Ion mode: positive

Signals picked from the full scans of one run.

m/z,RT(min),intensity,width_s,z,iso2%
128.146,17.58,3.2e1,5,-,-
728.665,17.58,2.0e1,5,-,-
660.648,17.59,4.7e1,5,-,-
609.604,17.59,3.8e1,6,-,-
657.607,17.59,3.2e1,6,-,-
413.272,17.59,3.0e1,7,-,-
508.484,17.59,2.6e1,6,-,-
399.308,17.59,1.5e1,5,-,-
365.899,17.59,1.0e1,5,-,-
580.575,17.60,5.9e1,4,-,-
704.672,17.61,4.2e1,7,-,-
614.548,17.61,3.3e1,4,-,-
493.446,17.61,1.2e1,4,-,-
718.679,17.61,3.2e1,5,-,-
695.627,17.61,2.8e1,6,-,-
605.915,17.61,2.0e1,3,-,-
688.640,17.62,4.9e1,3,-,-
661.622,17.62,4.1e1,6,-,-
538.538,17.62,3.8e1,6,-,-
273.173,17.62,3.5e1,8,-,-
760.714,17.62,2.9e1,4,-,-
656.609,17.62,2.8e1,3,-,-
736.740,17.62,2.7e1,5,-,-
681.597,17.62,2.0e1,5,-,-
569.467,17.62,1.5e1,4,-,-
401.936,17.62,1.2e1,4,-,-
634.607,17.63,4.8e1,3,-,-
616.569,17.63,4.0e1,5,-,-
659.619,17.63,4.0e1,6,-,-
469.922,17.63,3.6e1,6,-,-
141.144,17.63,3.1e1,4,-,-
530.841,17.63,2.4e1,6,-,-
699.656,17.63,2.2e1,5,-,-
102.091,17.63,2.1e1,12,-,-
909.777,17.63,1.4e1,4,-,-
801.742,17.63,1.2e1,5,-,-
692.680,17.64,5.6e1,13,-,-
632.593,17.64,5.3e1,5,-,-
702.863,17.64,4.7e1,4,-,-
535.482,17.64,2.8e1,3,-,-
541.547,17.64,1.6e1,4,-,-
498.903,17.65,5.2e1,5,-,-
674.636,17.65,5.1e1,6,-,-
605.576,17.65,3.9e1,6,-,-
700.647,17.65,3.8e1,6,-,-
129.992,17.65,3.4e1,15,-,-
730.691,17.65,3.2e1,5,-,-
548.510,17.65,3.1e1,5,-,-
401.943,17.65,3.1e1,3,-,-
600.541,17.65,3.0e1,7,-,-
546.495,17.65,2.7e1,3,-,-
723.692,17.65,2.1e1,3,-,-
945.844,17.65,1.8e1,5,-,-
470.471,17.65,1.2e1,9,-,-
773.815,17.65,1.2e1,8,-,-
530.830,17.66,2.1e1,9,-,-
619.593,17.66,5.0e1,3,-,-
672.636,17.66,4.8e1,6,-,-
677.662,17.66,4.4e1,5,-,-
770.855,17.66,3.8e1,6,-,-
537.912,17.66,2.9e1,7,-,-
561.505,17.66,2.7e1,6,-,-
741.882,17.66,2.5e1,4,-,-
326.888,17.66,2.2e1,8,-,-
784.708,17.66,1.7e1,6,-,-
646.613,17.67,5.4e1,6,-,-
588.544,17.67,4.8e1,6,-,-
686.633,17.67,4.4e1,6,-,-
659.605,17.67,4.3e1,3,-,-
702.849,17.67,4.2e1,4,-,-
642.585,17.67,3.9e1,12,-,-
581.580,17.67,3.1e1,5,-,-
802.776,17.67,3.1e1,3,-,-
673.888,17.67,2.1e1,4,-,-
510.498,17.67,2.1e1,4,-,-
764.745,17.67,1.9e1,2,-,-
545.477,17.67,1.7e1,5,-,-
478.433,17.67,1.5e1,12,-,-
909.789,17.67,1.1e1,5,-,-
660.632,17.68,5.6e1,8,-,-
631.579,17.68,4.2e1,6,-,-
643.570,17.68,3.7e1,6,-,-
656.595,17.68,3.5e1,6,-,-
584.622,17.68,2.3e1,8,-,-
326.883,17.68,2.2e1,7,-,-
559.491,17.68,2.1e1,7,-,-
689.564,17.68,1.5e1,4,-,-
664.651,17.69,5.7e1,8,-,-
590.558,17.69,5.5e1,8,-,-
838.831,17.69,3.5e1,7,-,-
573.506,17.69,2.4e1,3,-,-
570.591,17.69,2.4e1,4,-,-
597.602,17.69,2.3e1,5,-,-
938.737,17.69,1.7e1,6,-,-
877.843,17.69,1.2e1,8,-,-
678.658,17.70,5.4e1,5,-,-
582.587,17.70,5.3e1,10,-,-
579.550,17.70,5.1e1,5,-,-
609.463,17.70,4.2e1,5,-,-
714.664,17.70,3.3e1,7,-,-
556.577,17.70,2.4e1,6,-,-
757.692,17.70,1.5e1,5,-,-
124.090,17.70,1.3e1,4,-,-
250.181,17.70,1.1e1,5,-,-
564.551,17.71,5.2e1,11,-,-
637.633,17.71,5.1e1,4,-,-
540.544,17.71,4.8e1,8,-,-
587.511,17.71,3.9e1,5,-,-
625.558,17.71,3.0e1,7,-,-
543.454,17.71,2.5e1,6,-,-
759.683,17.71,1.6e1,3,-,-
304.978,17.71,1.3e1,7,-,-
630.584,17.72,5.1e1,8,-,-
691.678,17.72,4.1e1,3,-,-
534.499,17.72,3.7e1,4,-,-
703.665,17.72,3.2e1,4,-,-
689.674,17.72,3.1e1,7,-,-
611.614,17.72,2.6e1,3,-,-
583.492,17.72,1.5e1,7,-,-
621.603,17.72,5.5e1,14,-,-
623.613,17.72,5.0e1,5,-,-
593.574,17.72,4.8e1,4,-,-
584.493,17.72,2.4e1,4,-,-
545.469,17.72,2.1e1,5,-,-
597.494,17.72,1.6e1,6,-,-
509.486,17.72,1.5e1,4,-,-
636.639,17.73,6.2e1,4,-,-
652.652,17.73,5.8e1,4,-,-
604.569,17.73,5.5e1,14,-,-
674.654,17.73,5.3e1,5,-,-
735.719,17.73,3.6e1,5,-,-
752.714,17.73,2.5e1,6,-,-
541.554,17.73,1.8e1,5,-,-
755.679,17.73,1.4e1,6,-,-
632.605,17.74,5.9e1,14,-,-
605.571,17.74,4.6e1,5,-,-
575.523,17.74,3.7e1,4,-,-
666.681,17.74,3.7e1,4,-,-
522.501,17.74,3.2e1,7,-,-
546.494,17.74,2.8e1,5,-,-
627.538,17.74,2.7e1,4,-,-
480.452,17.74,2.0e1,5,-,-
662.647,17.75,5.8e1,7,-,-
550.524,17.75,5.5e1,3,-,-
568.574,17.75,5.4e1,5,-,-
700.652,17.75,3.9e1,7,-,-
672.634,17.75,3.4e1,4,-,-
607.586,17.76,5.6e1,6,-,-
658.613,17.76,5.3e1,7,-,-
624.629,17.76,5.2e1,5,-,-
614.560,17.76,4.3e1,8,-,-
534.491,17.76,4.1e1,3,-,-
362.935,17.76,4.1e1,4,-,-
553.548,17.76,3.5e1,5,-,-
738.693,17.76,2.6e1,3,-,-
401.942,17.76,2.2e1,6,-,-
217.110,17.76,2.2e1,8,-,-
788.756,17.76,1.6e1,5,-,-
130.088,17.76,9.6e0,7,-,-
616.566,17.77,5.0e1,4,-,-
661.627,17.77,4.7e1,4,-,-
562.526,17.77,4.5e1,8,-,-
645.602,17.77,4.4e1,19,-,-
603.546,17.77,4.3e1,5,-,-
536.498,17.77,4.3e1,4,-,-
686.653,17.77,4.0e1,7,-,-
565.538,17.77,4.0e1,4,-,-
595.587,17.77,3.9e1,3,-,-
574.522,17.77,3.5e1,4,-,-
685.617,17.77,3.4e1,7,-,-
547.488,17.77,3.2e1,3,-,-
669.591,17.77,2.9e1,7,-,-
572.500,17.77,2.9e1,3,-,-
492.461,17.77,1.4e1,4,-,-
579.560,17.77,6.1e1,4,-,-
676.662,17.77,4.9e1,3,-,-
602.558,17.77,4.6e1,6,-,-
617.568,17.77,4.6e1,4,-,-
539.525,17.77,2.9e1,6,-,-
338.347,17.78,5.4e1,8,-,-
591.546,17.78,5.0e1,5,-,-
519.458,17.79,2.4e1,4,-,-
677.655,17.80,4.2e1,4,-,-
152.956,17.82,5.0e1,2,-,-
137.970,17.82,4.6e1,3,-,-
412.805,17.82,4.5e1,2,-,-
109.966,17.82,4.1e1,3,-,-
311.891,17.82,3.9e1,3,-,-
375.788,17.82,3.7e1,3,-,-
163.994,17.83,2.1e1,7,-,-
183.974,17.83,4.7e1,5,-,-
434.729,17.83,2.9e1,4,-,-
124.960,17.83,2.8e1,5,-,-
108.966,17.83,2.5e1,7,-,-
479.706,17.83,2.3e1,4,-,-
239.895,17.84,6.3e1,4,-,-
165.987,17.84,5.9e1,5,-,-
112.962,17.84,4.7e1,19,-,-
446.720,17.85,2.4e1,5,-,-
479.723,17.86,2.6e1,4,-,-
